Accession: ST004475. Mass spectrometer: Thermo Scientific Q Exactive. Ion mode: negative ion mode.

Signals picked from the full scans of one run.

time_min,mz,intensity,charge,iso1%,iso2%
5.26,98.967,5.4e4,-,-,-
5.26,248.973,3.4e4,-,-,-
5.26,221.066,3.2e4,-,-,-
5.27,161.045,1.1e5,-,-,-
5.27,83.001,7.2e4,-,-,-
5.27,145.014,6.4e4,-,-,-
5.27,144.030,3.9e4,-,-,-
5.27,140.998,3.2e4,-,-,-
5.28,115.004,1.7e5,-,-,-
5.28,195.051,1.5e5,-,-,-
5.28,125.043,2.9e4,-,-,-
5.29,105.955,1.0e5,-,-,-
5.29,245.103,8.5e4,-,-,-
5.29,125.945,5.5e4,-,-,-
5.30,72.993,7.2e4,-,-,-
5.30,387.026,4.6e4,-,-,-
5.31,102.056,6.2e4,-,-,-
5.31,257.139,4.6e4,-,-,-
5.31,184.996,3.7e4,-,-,-
5.31,162.020,2.8e4,-,-,-
5.32,169.051,4.2e4,-,-,-
5.32,118.005,2.9e4,-,-,-
5.33,92.975,2.8e5,-,-,-
5.33,83.050,4.7e4,-,-,-
5.33,141.000,3.6e4,-,-,-
5.33,158.910,2.8e4,-,-,-
5.34,305.023,1.2e5,-,-,-
5.34,253.086,6.9e4,-,-,-
5.35,182.921,1.6e5,-,-,-
5.35,125.855,4.8e4,-,-,-
5.35,95.050,3.0e4,-,-,-
5.35,112.015,2.8e4,-,-,-
5.36,114.936,3.2e5,-,-,-
5.36,157.872,2.0e5,-,-,-
5.37,202.026,1.4e5,-,-,-
5.37,159.869,8.3e4,-,-,-
5.37,160.061,3.0e4,-,-,-
5.38,74.024,5.1e4,-,-,-
5.39,299.006,1.3e5,-,-,-
5.39,283.029,7.2e4,-,-,-
5.39,226.801,5.8e4,-,-,-
5.39,345.016,5.3e4,-,-,-
5.39,251.071,4.5e4,-,-,-
5.39,83.050,3.9e4,-,-,-
5.39,176.983,2.8e4,-,-,-
5.40,182.921,1.6e5,-,-,-
5.41,225.796,3.9e4,-,-,-
5.42,119.947,3.7e4,-,-,-
5.43,174.992,2.3e5,-,-,-
5.43,148.906,1.4e5,-,-,-
5.43,224.803,1.2e5,-,-,-
5.43,184.919,7.1e4,-,-,-
5.43,162.960,6.0e4,-,-,-
5.43,228.932,5.5e4,-,-,-
5.43,215.838,4.4e4,-,-,-
5.43,101.981,4.3e4,-,-,-
5.43,121.073,3.0e4,-,-,-
5.43,231.124,2.8e4,-,-,-
5.44,127.001,2.4e5,-,-,-
5.44,181.009,1.4e5,-,-,-
5.44,105.955,1.0e5,-,-,-
5.44,137.905,5.1e4,-,-,-
5.44,381.009,4.2e4,-,-,-
5.44,183.898,4.0e4,-,-,-
5.44,132.982,3.9e4,-,-,-
5.45,137.024,1.2e5,-,-,-
5.45,256.996,4.9e4,-,-,-
5.45,245.845,3.2e4,-,-,-
5.46,204.971,1.4e5,-,-,-
5.46,188.056,4.0e4,-,-,-
5.46,187.905,3.3e4,-,-,-
5.46,249.956,3.1e4,-,-,-
5.47,234.976,2.8e5,-,-,-
5.47,246.981,2.1e5,-,-,-
5.47,218.006,1.6e5,-,-,-
5.47,203.023,1.5e5,-,-,-
5.47,286.974,8.4e4,-,-,-
5.47,328.984,7.7e4,-,-,-
5.47,202.029,6.3e4,-,-,-
5.47,270.942,5.6e4,-,-,-
5.47,144.916,3.8e4,-,-,-
5.47,410.987,3.0e4,-,-,-
5.48,143.916,2.8e5,-,-,-
5.48,263.012,8.5e4,-,-,-
5.48,130.059,4.9e4,-,-,-
5.48,163.908,4.7e4,-,-,-
5.48,198.954,3.3e4,-,-,-
5.49,114.936,3.1e5,-,-,-
5.49,99.926,3.1e5,-,-,-
5.49,236.971,1.1e5,-,-,-
5.49,100.926,3.3e4,-,-,-
5.49,141.000,3.0e4,-,-,-
5.50,182.921,1.8e5,-,-,-
5.50,148.907,1.3e5,-,-,-
5.50,127.997,1.0e5,-,-,-
5.50,262.955,7.1e4,-,-,-
5.50,191.092,6.1e4,-,-,-
5.50,142.996,5.2e4,-,-,-
5.50,220.945,4.3e4,-,-,-
5.50,302.948,3.0e4,-,-,-
5.51,135.030,1.5e5,-,-,-
5.51,278.929,6.9e4,-,-,-
5.51,144.067,6.5e4,-,-,-
5.52,135.045,1.5e5,-,-,-
5.52,156.912,1.5e5,-,-,-
5.52,158.911,6.6e4,-,-,-
5.52,172.098,3.3e4,-,-,-
5.53,105.955,2.2e5,-,-,-
5.53,179.918,7.2e4,-,-,-
5.53,112.923,6.8e4,-,-,-
5.53,122.061,6.7e4,-,-,-
5.53,235.974,5.1e4,-,-,-
5.53,376.906,4.9e4,-,-,-
5.53,299.150,4.6e4,-,-,-
5.53,139.051,3.4e4,-,-,-
5.54,363.202,1.2e5,-,-,-
5.54,215.051,1.0e5,-,-,-
5.54,305.161,1.0e5,-,-,-
5.54,224.166,9.3e4,-,-,-
5.54,333.156,7.6e4,-,-,-
5.54,379.198,7.1e4,-,-,-
5.54,361.187,6.9e4,-,-,-
5.54,241.108,6.7e4,-,-,-
5.54,375.202,6.5e4,-,-,-
5.54,477.270,6.5e4,-,-,-
5.54,419.229,6.2e4,-,-,-
5.54,275.150,6.1e4,-,-,-
5.54,437.239,5.7e4,-,-,-
5.54,95.050,5.6e4,-,-,-
5.54,460.330,5.5e4,-,-,-
5.54,433.245,4.7e4,-,-,-
5.54,137.061,4.4e4,-,-,-
5.54,321.155,3.8e4,-,-,-
5.54,153.056,3.2e4,-,-,-
5.55,180.957,1.6e5,-,-,-
5.55,97.977,1.1e5,-,-,-
5.55,385.040,9.8e4,-,-,-
5.56,392.937,1.1e5,-,-,-
5.56,134.945,5.1e4,-,-,-
5.56,187.001,4.4e4,-,-,-
5.56,141.031,3.6e4,-,-,-
5.57,134.944,2.7e5,-,-,-
5.57,158.997,2.2e5,-,-,-
5.57,490.914,7.2e4,-,-,-
5.57,137.996,6.3e4,-,-,-
5.57,590.831,6.2e4,-,-,-
5.57,436.906,5.7e4,-,-,-
5.57,338.975,4.5e4,-,-,-
5.57,228.064,4.4e4,-,-,-
5.58,452.902,2.8e5,-,-,-
5.58,630.902,1.9e5,-,-,-
5.58,454.918,1.9e5,-,-,-
5.58,97.977,1.7e5,-,-,-
5.58,648.855,1.7e5,-,-,-
5.58,352.732,1.7e5,-,-,-
5.58,510.934,1.2e5,-,-,-
5.58,219.006,1.2e5,-,-,-
5.58,688.809,1.2e5,-,-,-
5.58,842.829,1.1e5,-,-,-
5.58,508.886,1.0e5,-,-,-
5.58,882.764,9.3e4,-,-,-
5.58,396.979,9.1e4,-,-,-
5.58,632.900,8.9e4,-,-,-
5.58,328.900,8.0e4,-,-,-
5.58,145.970,6.5e4,-,-,-
5.58,650.872,5.7e4,-,-,-
5.58,533.928,5.6e4,-,-,-
5.58,356.922,5.4e4,-,-,-
5.58,746.832,5.4e4,-,-,-
5.58,156.676,5.2e4,-,-,-
5.58,450.614,5.1e4,-,-,-
5.58,826.855,4.9e4,-,-,-
5.58,632.881,4.3e4,-,-,-
5.59,744.852,2.7e5,1,22,51
5.59,550.878,2.4e5,1,8,45
5.59,353.156,1.5e5,-,-,-
5.59,784.788,1.4e5,1,36,55
5.59,354.925,1.4e5,-,-,-
5.59,240.952,1.1e5,-,-,-
5.59,454.899,1.0e5,-,-,-
5.59,844.827,9.0e4,-,-,-
5.59,650.853,8.0e4,-,-,-
5.59,172.985,6.1e4,-,-,-
5.59,451.229,5.5e4,-,-,-
5.59,735.799,5.3e4,-,-,-
5.60,144.973,1.5e5,-,-,-
5.60,258.964,1.3e5,-,-,-
5.60,143.978,8.6e4,-,-,-
5.60,355.919,8.1e4,-,-,-
5.60,438.944,4.7e4,-,-,-
5.60,354.729,4.2e4,-,-,-
5.60,451.226,3.0e4,-,-,-
5.61,506.888,2.6e5,1,11,-
5.61,140.964,2.4e5,-,-,-
5.61,686.811,2.1e5,1,23,-
5.61,338.929,1.4e5,-,-,-
5.61,534.922,1.3e5,-,-,-
5.61,352.735,1.3e5,-,-,-
5.61,552.894,1.3e5,-,-,-
5.61,588.834,1.1e5,-,-,-
